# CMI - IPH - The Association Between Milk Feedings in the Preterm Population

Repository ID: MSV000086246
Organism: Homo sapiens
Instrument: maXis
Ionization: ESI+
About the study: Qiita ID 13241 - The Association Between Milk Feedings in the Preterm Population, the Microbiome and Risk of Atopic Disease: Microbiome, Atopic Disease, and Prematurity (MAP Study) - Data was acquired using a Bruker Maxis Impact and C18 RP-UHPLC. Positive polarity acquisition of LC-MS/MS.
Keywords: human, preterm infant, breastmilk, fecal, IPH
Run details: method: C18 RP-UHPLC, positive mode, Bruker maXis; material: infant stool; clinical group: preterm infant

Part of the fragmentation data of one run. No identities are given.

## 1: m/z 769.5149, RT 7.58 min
m/z | 769.515 | 766.544 | 767.543 | 765.545
RelativeIntensity | 100 | 2 | 1 | 1

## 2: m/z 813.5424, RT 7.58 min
m/z | 813.542 | 810.574 | 809.568 | 811.568 | 184.074 | 277.218 | 278.221 | 234.197
RelativeIntensity | 100 | 3 | 2 | 1 | 1 | 1 | 1 | 1

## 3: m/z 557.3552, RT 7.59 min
m/z | 557.353 | 554.345 | 451.234 | 407.208 | 554.847 | 233.192 | 495.259 | 363.183 | 121.065 | 555.350 | 277.220 | 408.211 | 452.239 | 147.081
RelativeIntensity | 100 | 8 | 6 | 6 | 5 | 4 | 4 | 3 | 3 | 2 | 2 | 2 | 2 | 2

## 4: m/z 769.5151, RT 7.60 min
m/z | 769.515 | 766.546 | 767.550 | 765.545
RelativeIntensity | 100 | 2 | 1 | 1

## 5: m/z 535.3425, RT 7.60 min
m/z | 535.340 | 532.396 | 532.332 | 121.066 | 451.235 | 532.835 | 407.208 | 533.339 | 495.261 | 363.180 | 233.191 | 533.395 | 195.004 | 277.219
RelativeIntensity | 100 | 11 | 9 | 8 | 7 | 7 | 7 | 5 | 4 | 4 | 4 | 3 | 3 | 2

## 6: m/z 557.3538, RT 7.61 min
m/z | 557.353 | 554.346 | 407.208 | 451.235 | 554.844 | 121.066 | 555.355 | 495.263 | 233.192 | 277.218 | 363.181 | 496.266 | 452.240 | 408.211
RelativeIntensity | 100 | 8 | 6 | 5 | 4 | 4 | 4 | 3 | 3 | 2 | 2 | 2 | 2 | 2

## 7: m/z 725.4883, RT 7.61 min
m/z | 725.489 | 722.519 | 723.518 | 721.516 | 278.223
RelativeIntensity | 100 | 3 | 1 | 1 | 1

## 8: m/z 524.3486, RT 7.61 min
m/z | 451.234 | 407.209 | 495.261 | 233.192 | 363.181 | 277.218 | 121.066 | 452.238 | 133.087 | 408.209 | 89.061 | 496.265 | 165.093 | 147.081
RelativeIntensity | 100 | 97 | 59 | 54 | 47 | 43 | 39 | 35 | 27 | 25 | 22 | 16 | 16 | 13

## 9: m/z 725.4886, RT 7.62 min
m/z | 725.488 | 722.518 | 723.518
RelativeIntensity | 100 | 2 | 1

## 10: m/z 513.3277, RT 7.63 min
m/z | 513.326 | 341.309 | 342.311 | 121.066 | 510.318 | 510.818 | 451.233 | 155.012 | 407.208 | 495.261 | 511.321 | 98.985 | 233.193 | 165.092
RelativeIntensity | 100 | 57 | 18 | 15 | 10 | 10 | 8 | 8 | 7 | 6 | 5 | 5 | 5 | 4

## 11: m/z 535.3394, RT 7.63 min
m/z | 535.339 | 532.396 | 533.398 | 532.332 | 532.831 | 451.232 | 195.003 | 407.207 | 495.261 | 533.342 | 341.308 | 121.066 | 233.192 | 363.180
RelativeIntensity | 100 | 40 | 10 | 8 | 8 | 6 | 6 | 6 | 5 | 5 | 4 | 4 | 3 | 3

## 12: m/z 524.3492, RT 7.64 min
m/z | 451.234 | 407.207 | 495.260 | 133.087 | 233.192 | 363.180 | 89.062 | 121.067 | 452.238 | 277.218 | 364.183 | 177.114 | 184.075 | 209.081
RelativeIntensity | 100 | 86 | 70 | 59 | 59 | 52 | 39 | 36 | 34 | 31 | 19 | 18 | 16 | 16

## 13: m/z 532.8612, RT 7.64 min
m/z | 341.308 | 451.234 | 407.206 | 495.261 | 195.004 | 233.191 | 176.995 | 121.065 | 277.219 | 363.180 | 137.057 | 147.082 | 496.261 | 408.209
RelativeIntensity | 100 | 95 | 94 | 63 | 60 | 58 | 55 | 52 | 41 | 38 | 31 | 27 | 26 | 24

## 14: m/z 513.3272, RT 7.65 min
m/z | 513.326 | 341.308 | 510.318 | 342.313 | 451.235 | 407.208 | 510.819 | 495.259 | 121.066 | 155.012 | 98.985 | 363.182 | 233.191 | 511.318
RelativeIntensity | 100 | 40 | 12 | 12 | 8 | 8 | 7 | 7 | 7 | 4 | 4 | 4 | 3 | 3

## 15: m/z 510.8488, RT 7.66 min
m/z | 341.308 | 451.235 | 407.206 | 342.312 | 121.066 | 495.263 | 155.012 | 98.985 | 233.191 | 173.021 | 277.218 | 363.182 | 89.062 | 452.239
RelativeIntensity | 100 | 17 | 16 | 14 | 12 | 10 | 9 | 8 | 8 | 7 | 6 | 5 | 5 | 5

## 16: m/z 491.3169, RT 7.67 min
m/z | 491.313 | 488.368 | 488.302 | 121.066 | 489.371 | 488.808 | 233.192 | 451.231 | 407.209 | 489.308 | 147.082 | 122.069 | 363.183 | 408.214
RelativeIntensity | 100 | 43 | 15 | 14 | 14 | 13 | 7 | 6 | 5 | 5 | 3 | 3 | 3 | 3

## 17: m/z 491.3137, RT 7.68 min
m/z | 491.313 | 488.368 | 488.304 | 488.806 | 121.065 | 489.371 | 489.311 | 451.235 | 407.209 | 363.180 | 233.191 | 459.284 | 89.061 | 277.219
RelativeIntensity | 100 | 36 | 17 | 13 | 10 | 8 | 7 | 7 | 6 | 4 | 4 | 4 | 2 | 2

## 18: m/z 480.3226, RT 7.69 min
m/z | 121.066 | 451.234 | 407.208 | 233.194 | 363.181 | 277.221 | 452.238 | 165.091 | 89.061 | 408.213 | 147.081 | 123.043 | 149.096 | 123.081
RelativeIntensity | 100 | 93 | 85 | 52 | 50 | 32 | 32 | 27 | 25 | 25 | 23 | 23 | 16 | 14

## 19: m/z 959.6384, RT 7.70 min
m/z | 959.638 | 277.219 | 955.679 | 233.193 | 278.223 | 956.687 | 234.196
RelativeIntensity | 100 | 1 | 1 | 1 | 1 | 1 | 1

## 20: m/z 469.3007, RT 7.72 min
m/z | 469.301 | 466.291 | 466.792 | 121.065 | 467.295 | 407.207 | 147.081 | 451.239 | 467.797 | 437.272 | 165.092 | 123.042 | 271.156 | 363.181
RelativeIntensity | 100 | 36 | 30 | 13 | 12 | 6 | 6 | 6 | 5 | 5 | 5 | 4 | 4 | 4

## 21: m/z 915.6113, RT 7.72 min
m/z | 915.611 | 277.219 | 233.192 | 278.223 | 234.196
RelativeIntensity | 100 | 1 | 1 | 1 | 1

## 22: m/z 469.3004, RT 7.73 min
m/z | 469.298 | 466.291 | 466.796 | 121.066 | 467.294 | 209.080 | 437.266 | 165.091 | 451.233 | 407.204 | 125.099 | 163.078 | 123.079 | 267.121
RelativeIntensity | 100 | 39 | 26 | 16 | 10 | 7 | 7 | 7 | 6 | 5 | 4 | 4 | 4 | 4

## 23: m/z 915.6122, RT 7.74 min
m/z | 915.612 | 277.220 | 278.221 | 912.665 | 233.192 | 911.656
RelativeIntensity | 100 | 2 | 1 | 1 | 1 | 1

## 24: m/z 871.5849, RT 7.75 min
m/z | 871.585 | 277.219 | 233.192 | 278.221
RelativeIntensity | 100 | 1 | 1 | 1

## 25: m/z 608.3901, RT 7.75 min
m/z | 608.389 | 451.232 | 605.385 | 495.263 | 407.207 | 605.458 | 363.180 | 163.077 | 233.192 | 605.882 | 121.064 | 606.389 | 496.265 | 277.216
RelativeIntensity | 100 | 6 | 6 | 5 | 5 | 5 | 4 | 3 | 3 | 3 | 3 | 3 | 2 | 2

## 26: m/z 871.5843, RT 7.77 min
m/z | 871.585 | 277.220 | 278.223 | 868.628 | 233.193
RelativeIntensity | 100 | 1 | 1 | 1 | 1

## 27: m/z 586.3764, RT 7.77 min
m/z | 586.374 | 583.365 | 451.235 | 407.207 | 233.192 | 495.263 | 121.066 | 583.868 | 277.220 | 147.081 | 363.181 | 584.371 | 496.265 | 364.183
RelativeIntensity | 100 | 7 | 6 | 6 | 5 | 4 | 4 | 3 | 3 | 2 | 2 | 2 | 2 | 2

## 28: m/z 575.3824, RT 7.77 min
m/z | 451.235 | 495.262 | 407.209 | 233.193 | 363.181 | 573.404 | 277.220 | 496.265 | 452.243 | 121.066 | 408.209 | 133.087 | 161.098 | 234.193
RelativeIntensity | 100 | 78 | 74 | 44 | 40 | 38 | 36 | 27 | 22 | 19 | 17 | 16 | 16 | 15

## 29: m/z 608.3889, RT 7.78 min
m/z | 608.388 | 451.233 | 605.458 | 407.208 | 605.384 | 365.139 | 605.879 | 123.044 | 295.155 | 495.264 | 97.066 | 549.378 | 233.192 | 237.112
RelativeIntensity | 100 | 10 | 10 | 9 | 9 | 8 | 7 | 6 | 6 | 5 | 4 | 4 | 4 | 4

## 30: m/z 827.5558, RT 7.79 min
m/z | 827.558 | 277.219 | 233.192
RelativeIntensity | 100 | 1 | 1

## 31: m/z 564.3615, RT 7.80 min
m/z | 564.361 | 451.238 | 121.066 | 561.352 | 407.210 | 495.260 | 561.852 | 363.182 | 233.192 | 165.092 | 452.236 | 277.218 | 562.358 | 133.087
RelativeIntensity | 100 | 7 | 6 | 6 | 5 | 4 | 3 | 3 | 3 | 2 | 2 | 2 | 2 | 2

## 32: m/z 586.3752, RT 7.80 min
m/z | 586.375 | 451.235 | 583.367 | 407.208 | 233.189 | 121.066 | 123.043 | 583.869 | 363.184 | 495.266 | 277.219 | 584.368 | 337.111 | 181.086
RelativeIntensity | 100 | 8 | 6 | 4 | 4 | 4 | 4 | 4 | 3 | 3 | 3 | 3 | 2 | 2

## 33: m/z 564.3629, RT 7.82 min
m/z | 564.362 | 407.209 | 561.351 | 451.235 | 561.852 | 233.192 | 363.182 | 495.261 | 121.066 | 539.288 | 561.416 | 277.220 | 452.237 | 147.082
RelativeIntensity | 100 | 6 | 6 | 4 | 4 | 4 | 3 | 3 | 3 | 2 | 2 | 2 | 1 | 1

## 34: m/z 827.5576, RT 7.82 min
m/z | 827.558 | 123.042 | 277.218 | 233.192 | 234.198
RelativeIntensity | 100 | 1 | 1 | 1 | 1

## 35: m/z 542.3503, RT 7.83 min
m/z | 542.348 | 539.338 | 451.234 | 121.066 | 407.207 | 233.193 | 495.262 | 539.842 | 363.183 | 277.219 | 540.343 | 165.090 | 147.081 | 452.238
RelativeIntensity | 100 | 9 | 7 | 7 | 6 | 4 | 4 | 4 | 3 | 3 | 2 | 2 | 2 | 2

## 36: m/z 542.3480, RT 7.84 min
m/z | 542.348 | 451.232 | 539.340 | 407.208 | 121.066 | 233.191 | 495.260 | 539.841 | 277.219 | 363.183 | 539.274 | 147.081 | 452.236 | 540.347
RelativeIntensity | 100 | 7 | 6 | 6 | 5 | 4 | 4 | 4 | 3 | 3 | 3 | 2 | 2 | 2

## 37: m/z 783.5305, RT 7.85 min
m/z | 783.531 | 781.481 | 184.074 | 277.219
RelativeIntensity | 100 | 1 | 1 | 1

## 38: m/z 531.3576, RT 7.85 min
m/z | 451.234 | 407.208 | 495.261 | 233.192 | 363.183 | 529.375 | 121.066 | 496.263 | 277.218 | 147.082 | 408.211 | 452.236 | 133.088 | 165.093
RelativeIntensity | 100 | 77 | 57 | 32 | 32 | 31 | 27 | 23 | 21 | 21 | 19 | 19 | 16 | 15

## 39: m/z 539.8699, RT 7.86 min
m/z | 451.234 | 407.209 | 121.066 | 277.220 | 233.192 | 495.261 | 165.092 | 408.212 | 452.233 | 363.180 | 367.324 | 117.093 | 261.110 | 123.045
RelativeIntensity | 100 | 77 | 61 | 52 | 52 | 49 | 34 | 30 | 30 | 30 | 20 | 18 | 18 | 18

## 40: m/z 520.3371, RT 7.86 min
m/z | 520.333 | 517.325 | 121.065 | 451.233 | 407.208 | 517.828 | 495.261 | 363.179 | 165.092 | 517.406 | 147.082 | 518.331 | 233.192 | 277.220
RelativeIntensity | 100 | 9 | 8 | 7 | 6 | 4 | 4 | 4 | 3 | 3 | 3 | 2 | 2 | 2

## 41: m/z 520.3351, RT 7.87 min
m/z | 520.334 | 121.065 | 451.235 | 407.206 | 517.825 | 517.328 | 233.193 | 495.260 | 363.182 | 277.219 | 147.082 | 518.329 | 517.393 | 452.240
RelativeIntensity | 100 | 9 | 8 | 6 | 6 | 5 | 5 | 4 | 4 | 3 | 3 | 3 | 2 | 2

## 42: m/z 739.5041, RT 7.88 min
m/z | 739.505 | 736.535 | 123.044 | 137.059 | 233.192
RelativeIntensity | 100 | 1 | 1 | 1 | 1

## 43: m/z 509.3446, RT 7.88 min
m/z | 451.234 | 407.209 | 495.262 | 121.066 | 363.180 | 233.192 | 277.218 | 452.240 | 341.308 | 408.211 | 147.082 | 149.095 | 89.061 | 165.092
RelativeIntensity | 100 | 96 | 61 | 49 | 44 | 35 | 33 | 24 | 24 | 24 | 21 | 18 | 17 | 15

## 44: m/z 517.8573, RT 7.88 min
m/z | 515.395 | 121.065 | 407.208 | 451.235 | 495.260 | 363.179 | 233.193 | 452.236 | 408.214 | 123.043 | 149.097 | 165.092 | 89.061 | 277.220
RelativeIntensity | 100 | 30 | 28 | 26 | 17 | 12 | 12 | 10 | 8 | 7 | 6 | 6 | 5 | 5

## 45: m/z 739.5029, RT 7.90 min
m/z | 739.503 | 123.042 | 736.525
RelativeIntensity | 100 | 1 | 1

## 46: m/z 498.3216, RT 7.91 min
m/z | 498.320 | 155.012 | 98.985 | 495.814 | 121.066 | 495.259 | 451.234 | 495.312 | 407.205 | 165.090 | 233.191 | 123.042 | 147.082 | 363.183
RelativeIntensity | 100 | 23 | 12 | 10 | 9 | 8 | 7 | 6 | 6 | 4 | 4 | 3 | 3 | 3

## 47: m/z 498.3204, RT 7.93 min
m/z | 498.319 | 155.012 | 98.985 | 407.208 | 173.022 | 495.813 | 495.259 | 451.231 | 495.309 | 233.190 | 121.065 | 496.318 | 323.354 | 181.083
RelativeIntensity | 100 | 58 | 31 | 8 | 8 | 8 | 7 | 7 | 7 | 6 | 6 | 5 | 4 | 4

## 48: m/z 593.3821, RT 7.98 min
m/z | 593.382 | 411.365 | 412.366 | 590.435 | 121.065 | 451.233 | 407.208 | 233.191 | 590.374 | 363.180 | 495.257 | 123.042 | 133.087 | 165.091
RelativeIntensity | 100 | 36 | 10 | 9 | 8 | 7 | 6 | 5 | 4 | 4 | 4 | 3 | 3 | 3

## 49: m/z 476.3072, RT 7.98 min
m/z | 476.307 | 473.300 | 473.799 | 121.065 | 451.231 | 97.067 | 235.134 | 474.329 | 155.070 | 93.069 | 123.044 | 123.081 | 163.113 | 237.113
RelativeIntensity | 100 | 27 | 15 | 11 | 8 | 6 | 6 | 6 | 5 | 5 | 5 | 5 | 5 | 5

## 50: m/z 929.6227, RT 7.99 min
m/z | 929.625 | 277.220 | 278.221 | 927.596 | 234.194 | 233.192 | 137.059 | 195.101 | 123.045 | 926.530 | 926.675 | 123.081 | 209.081
RelativeIntensity | 100 | 1 | 1 | 1 | 1 | 1 | 1 | 1 | 1 | 1 | 1 | 1 | 1

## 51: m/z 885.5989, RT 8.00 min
m/z | 885.598 | 277.218 | 234.193 | 233.192
RelativeIntensity | 100 | 1 | 1 | 1

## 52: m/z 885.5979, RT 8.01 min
m/z | 885.598 | 278.222 | 233.191 | 277.218
RelativeIntensity | 100 | 1 | 1 | 1

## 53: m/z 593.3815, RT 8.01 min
m/z | 593.382 | 411.365 | 412.367 | 451.235 | 407.207 | 233.192 | 495.260 | 363.182 | 123.042 | 590.371 | 337.109 | 121.066 | 591.388 | 277.217
RelativeIntensity | 100 | 32 | 11 | 6 | 6 | 3 | 3 | 3 | 3 | 3 | 3 | 3 | 3 | 3

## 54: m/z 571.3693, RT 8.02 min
m/z | 571.368 | 121.066 | 233.190 | 407.203 | 451.235 | 568.360 | 495.258 | 123.042 | 568.860 | 147.080 | 569.358 | 363.181 | 165.092 | 569.407
RelativeIntensity | 100 | 7 | 5 | 5 | 5 | 5 | 3 | 3 | 3 | 3 | 3 | 2 | 2 | 2

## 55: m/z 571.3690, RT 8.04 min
m/z | 571.368 | 451.234 | 407.206 | 495.260 | 121.065 | 233.192 | 568.364 | 363.180 | 277.218 | 147.081 | 181.084 | 123.042 | 137.058 | 197.081
RelativeIntensity | 100 | 6 | 5 | 4 | 4 | 4 | 3 | 3 | 3 | 2 | 2 | 2 | 2 | 2

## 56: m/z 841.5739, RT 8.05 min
m/z | 841.571 | 278.222 | 233.193 | 277.218
RelativeIntensity | 100 | 1 | 1 | 1

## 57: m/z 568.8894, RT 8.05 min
m/z | 495.259 | 407.208 | 121.065 | 233.191 | 451.233 | 137.059 | 123.042 | 165.092 | 363.180 | 181.086 | 277.216 | 195.100 | 207.100 | 365.160
RelativeIntensity | 100 | 83 | 77 | 76 | 69 | 56 | 48 | 44 | 40 | 40 | 40 | 34 | 31 | 28

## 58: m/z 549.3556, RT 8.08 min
m/z | 549.354 | 407.205 | 451.234 | 495.261 | 546.850 | 539.286 | 233.191 | 546.343 | 363.180 | 121.067 | 547.358 | 123.044 | 277.220 | 147.081
RelativeIntensity | 100 | 5 | 5 | 4 | 3 | 3 | 3 | 2 | 2 | 2 | 2 | 2 | 1 | 1

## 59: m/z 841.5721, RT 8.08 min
m/z | 841.571 | 425.290 | 137.059 | 197.078 | 123.044 | 123.082 | 839.559 | 181.084 | 838.469 | 237.111 | 97.066
RelativeIntensity | 100 | 1 | 1 | 1 | 1 | 1 | 1 | 1 | 1 | 1 | 1

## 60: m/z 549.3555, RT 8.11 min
m/z | 549.354 | 451.232 | 407.206 | 181.084 | 121.065 | 546.344 | 123.041 | 123.080 | 546.409 | 363.181 | 209.078 | 147.081 | 547.370 | 233.193
RelativeIntensity | 100 | 9 | 8 | 6 | 5 | 5 | 5 | 4 | 4 | 4 | 4 | 4 | 4 | 3

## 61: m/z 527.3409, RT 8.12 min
m/z | 527.341 | 495.260 | 451.233 | 121.066 | 407.207 | 525.376 | 123.042 | 524.329 | 524.831 | 181.083 | 209.080 | 233.194 | 165.093 | 363.178
RelativeIntensity | 100 | 9 | 8 | 7 | 6 | 5 | 3 | 3 | 3 | 3 | 3 | 3 | 2 | 2

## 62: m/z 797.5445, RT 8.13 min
m/z | 797.545 | 794.569 | 794.444 | 255.121 | 237.109 | 123.043 | 221.119 | 795.444 | 184.074 | 139.112 | 795.559 | 197.078 | 153.052 | 211.093
RelativeIntensity | 100 | 2 | 1 | 1 | 1 | 1 | 1 | 1 | 1 | 1 | 1 | 1 | 1 | 1

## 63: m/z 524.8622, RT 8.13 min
m/z | 451.232 | 407.206 | 495.257 | 165.092 | 233.191 | 363.182 | 121.066 | 155.012 | 277.221 | 522.354 | 123.041 | 163.113 | 195.100 | 355.324
RelativeIntensity | 100 | 75 | 74 | 69 | 57 | 51 | 43 | 43 | 40 | 40 | 39 | 38 | 37 | 37

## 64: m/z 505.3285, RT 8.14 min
m/z | 505.327 | 121.065 | 451.234 | 407.206 | 502.322 | 503.323 | 502.819 | 363.182 | 93.071 | 165.091 | 233.189 | 123.042 | 157.018 | 223.094
RelativeIntensity | 100 | 13 | 12 | 12 | 6 | 5 | 5 | 5 | 3 | 3 | 3 | 3 | 3 | 2

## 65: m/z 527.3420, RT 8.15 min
m/z | 527.340 | 525.376 | 121.066 | 495.257 | 407.208 | 123.041 | 223.097 | 181.086 | 99.045 | 147.081 | 283.115 | 277.219 | 123.082 | 209.081
RelativeIntensity | 100 | 17 | 13 | 8 | 6 | 5 | 5 | 4 | 4 | 4 | 4 | 4 | 4 | 4

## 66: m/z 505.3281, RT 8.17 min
m/z | 505.328 | 407.208 | 451.231 | 121.067 | 215.129 | 502.820 | 503.371 | 183.062 | 157.019 | 233.191 | 363.176 | 181.084 | 503.330 | 283.116
RelativeIntensity | 100 | 10 | 8 | 8 | 6 | 4 | 4 | 4 | 4 | 4 | 4 | 3 | 3 | 3

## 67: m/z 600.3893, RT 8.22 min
m/z | 600.388 | 451.235 | 123.043 | 407.205 | 597.383 | 363.181 | 121.065 | 495.255 | 181.083 | 209.081 | 233.194 | 137.058 | 496.263 | 597.875
RelativeIntensity | 100 | 7 | 7 | 5 | 5 | 5 | 4 | 4 | 4 | 3 | 3 | 3 | 3 | 3

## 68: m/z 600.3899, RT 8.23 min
m/z | 600.388 | 451.235 | 407.205 | 233.191 | 123.043 | 337.108 | 163.078 | 209.079 | 452.240 | 495.257 | 363.181 | 540.290 | 181.082 | 597.438
RelativeIntensity | 100 | 8 | 6 | 6 | 6 | 5 | 5 | 5 | 4 | 4 | 3 | 3 | 3 | 3

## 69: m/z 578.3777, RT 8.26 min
m/z | 578.376 | 451.234 | 123.043 | 337.104 | 407.210 | 575.422 | 495.263 | 121.065 | 233.189 | 363.176 | 408.213 | 181.085 | 255.119 | 197.080
RelativeIntensity | 100 | 7 | 6 | 4 | 4 | 4 | 3 | 3 | 3 | 3 | 3 | 3 | 2 | 2

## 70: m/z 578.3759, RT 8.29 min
m/z | 578.375 | 575.418 | 283.265 | 123.043 | 407.206 | 197.076 | 337.110 | 181.086 | 575.307 | 365.136 | 123.081 | 495.256 | 137.061 | 575.361
RelativeIntensity | 100 | 14 | 10 | 10 | 8 | 8 | 7 | 6 | 6 | 6 | 5 | 5 | 5 | 5

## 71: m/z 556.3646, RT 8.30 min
m/z | 556.362 | 123.043 | 451.233 | 495.259 | 121.064 | 267.121 | 195.101 | 197.079 | 553.356 | 407.207 | 209.080 | 193.084 | 233.190 | 295.154
RelativeIntensity | 100 | 9 | 7 | 7 | 6 | 6 | 6 | 5 | 5 | 5 | 5 | 4 | 4 | 4

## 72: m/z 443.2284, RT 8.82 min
m/z | 441.375 | 123.042 | 287.239 | 149.098 | 181.084 | 235.170 | 107.086 | 197.079 | 135.118 | 237.108 | 179.067 | 255.122 | 123.080 | 123.117
RelativeIntensity | 100 | 11 | 11 | 8 | 7 | 7 | 6 | 6 | 6 | 6 | 5 | 5 | 5 | 5

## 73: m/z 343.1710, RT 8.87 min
m/z | 105.034 | 163.077 | 183.064 | 255.121 | 123.042 | 109.102 | 109.067 | 123.080 | 209.078 | 197.081 | 164.082 | 60.046 | 155.069 | 97.065
RelativeIntensity | 100 | 69 | 16 | 9 | 9 | 9 | 8 | 8 | 7 | 7 | 7 | 6 | 6 | 5

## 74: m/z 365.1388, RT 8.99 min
m/z | 365.136 | 363.221 | 193.083 | 123.081 | 243.096 | 237.107 | 109.101 | 113.060 | 95.086 | 107.086 | 121.063 | 97.066 | 137.058 | 174.990
RelativeIntensity | 100 | 11 | 10 | 9 | 9 | 8 | 8 | 8 | 8 | 7 | 7 | 6 | 6 | 6

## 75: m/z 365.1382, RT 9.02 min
m/z | 365.138 | 363.181 | 123.080 | 121.060 | 123.045 | 363.256 | 237.112 | 307.151 | 109.102 | 179.068 | 181.083 | 277.142 | 107.086 | 93.070
RelativeIntensity | 100 | 10 | 9 | 9 | 8 | 8 | 8 | 6 | 6 | 6 | 5 | 5 | 5 | 5

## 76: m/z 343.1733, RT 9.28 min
m/z | 105.034 | 163.076 | 284.297 | 341.362 | 285.299 | 340.359 | 183.065 | 209.080 | 125.022 | 123.080 | 123.042 | 119.088 | 341.227 | 164.078
RelativeIntensity | 100 | 46 | 44 | 33 | 23 | 22 | 16 | 11 | 11 | 9 | 8 | 7 | 6 | 6

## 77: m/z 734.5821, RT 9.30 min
m/z | 554.518 | 282.281 | 555.520 | 572.526 | 300.292 | 184.074 | 264.269 | 536.506 | 283.284 | 573.531 | 265.255 | 272.261 | 537.508 | 556.525
RelativeIntensity | 100 | 75 | 50 | 41 | 32 | 32 | 23 | 23 | 19 | 18 | 13 | 11 | 9 | 9

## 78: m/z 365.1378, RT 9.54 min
m/z | 365.137 | 123.041 | 193.085 | 199.965 | 237.111 | 284.298 | 95.086 | 243.100 | 163.076 | 109.063 | 123.080 | 109.100 | 191.067 | 121.064
RelativeIntensity | 100 | 15 | 12 | 12 | 11 | 10 | 9 | 9 | 9 | 8 | 8 | 8 | 8 | 8

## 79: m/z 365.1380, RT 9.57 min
m/z | 365.137 | 284.295 | 285.299 | 123.043 | 199.964 | 209.079 | 121.063 | 95.087 | 123.082 | 237.113 | 307.151 | 165.977 | 363.214 | 363.247
RelativeIntensity | 100 | 71 | 24 | 23 | 20 | 13 | 12 | 12 | 12 | 11 | 11 | 10 | 9 | 8

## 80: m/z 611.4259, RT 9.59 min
m/z | 611.426 | 123.042 | 181.086 | 137.059 | 223.095 | 237.110 | 197.081 | 195.099 | 255.122 | 279.121 | 123.080 | 609.337 | 267.121 | 121.062
RelativeIntensity | 100 | 10 | 10 | 10 | 9 | 6 | 6 | 6 | 6 | 5 | 5 | 5 | 5 | 5

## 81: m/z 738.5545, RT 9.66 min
m/z | 738.553 | 184.074 | 123.042 | 181.085 | 255.119 | 137.058 | 237.108 | 197.079 | 267.120 | 193.082 | 251.123 | 209.076 | 209.115 | 369.188
RelativeIntensity | 100 | 6 | 6 | 4 | 4 | 3 | 3 | 3 | 3 | 3 | 2 | 2 | 2 | 2

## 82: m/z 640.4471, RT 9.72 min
m/z | 640.448 | 123.042 | 137.058 | 181.083 | 295.152 | 323.147 | 197.081 | 311.148 | 223.093 | 195.100 | 295.115 | 173.154 | 209.080 | 237.112
RelativeIntensity | 100 | 8 | 5 | 4 | 4 | 3 | 3 | 3 | 3 | 3 | 2 | 2 | 2 | 2

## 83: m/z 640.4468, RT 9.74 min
m/z | 640.448 | 123.041 | 209.080 | 195.100 | 197.079 | 137.058 | 181.084 | 237.110 | 223.095 | 365.137 | 255.122 | 325.163 | 179.068 | 337.113
RelativeIntensity | 100 | 7 | 5 | 5 | 5 | 4 | 4 | 3 | 3 | 3 | 3 | 3 | 3 | 3

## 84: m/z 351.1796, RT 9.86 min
m/z | 349.196 | 351.181 | 223.094 | 86.097 | 284.297 | 293.141 | 179.068 | 156.139 | 123.079 | 237.109 | 349.165 | 163.073 | 181.085 | 349.283
RelativeIntensity | 100 | 90 | 83 | 83 | 78 | 55 | 53 | 47 | 46 | 44 | 44 | 40 | 40 | 40

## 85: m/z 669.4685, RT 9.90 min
m/z | 669.469 | 123.042 | 329.161 | 137.058 | 209.079 | 255.121 | 237.112 | 235.129 | 193.083 | 197.078 | 181.082 | 253.105 | 251.126 | 173.155
RelativeIntensity | 100 | 8 | 6 | 6 | 4 | 4 | 3 | 3 | 3 | 3 | 3 | 3 | 3 | 3

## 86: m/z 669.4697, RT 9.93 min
m/z | 669.468 | 123.042 | 223.093 | 137.059 | 181.084 | 173.154 | 237.110 | 255.119 | 195.099 | 209.079 | 197.080 | 329.163 | 365.138 | 179.068
RelativeIntensity | 100 | 5 | 4 | 4 | 4 | 3 | 3 | 3 | 3 | 3 | 3 | 3 | 3 | 2

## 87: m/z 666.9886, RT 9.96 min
m/z | 123.042 | 181.084 | 137.057 | 173.154 | 323.148 | 209.079 | 251.125 | 193.085 | 329.160 | 123.082 | 195.097 | 325.162 | 255.121 | 223.093
RelativeIntensity | 100 | 58 | 50 | 45 | 41 | 39 | 35 | 35 | 35 | 35 | 32 | 29 | 26 | 24

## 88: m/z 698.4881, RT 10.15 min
m/z | 698.489 | 123.042 | 137.059 | 255.119 | 209.080 | 197.081 | 329.159 | 181.082 | 267.119 | 311.146 | 173.153 | 193.083 | 211.092 | 223.094
RelativeIntensity | 100 | 6 | 5 | 3 | 3 | 3 | 3 | 3 | 3 | 3 | 2 | 2 | 2 | 2

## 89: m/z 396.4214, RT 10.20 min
m/z | 396.421 | 123.042 | 95.086 | 209.077 | 123.082 | 135.117 | 121.102 | 394.404 | 109.101 | 223.095 | 123.119 | 193.086 | 228.233 | 133.101
RelativeIntensity | 100 | 21 | 15 | 14 | 13 | 13 | 11 | 11 | 10 | 10 | 9 | 9 | 9 | 9

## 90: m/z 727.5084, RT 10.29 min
m/z | 727.510 | 173.154 | 123.043 | 223.092 | 137.058 | 115.113 | 385.184 | 725.596 | 193.086 | 179.067 | 253.107 | 195.099 | 123.084 | 381.190
RelativeIntensity | 100 | 8 | 4 | 4 | 4 | 3 | 3 | 3 | 3 | 3 | 2 | 2 | 2 | 2

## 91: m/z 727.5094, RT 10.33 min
m/z | 727.511 | 173.154 | 264.270 | 123.041 | 255.121 | 181.086 | 185.134 | 115.113 | 725.599 | 209.079 | 195.098 | 237.112 | 231.197 | 253.139
RelativeIntensity | 100 | 7 | 4 | 3 | 3 | 3 | 3 | 3 | 2 | 2 | 2 | 2 | 2 | 1
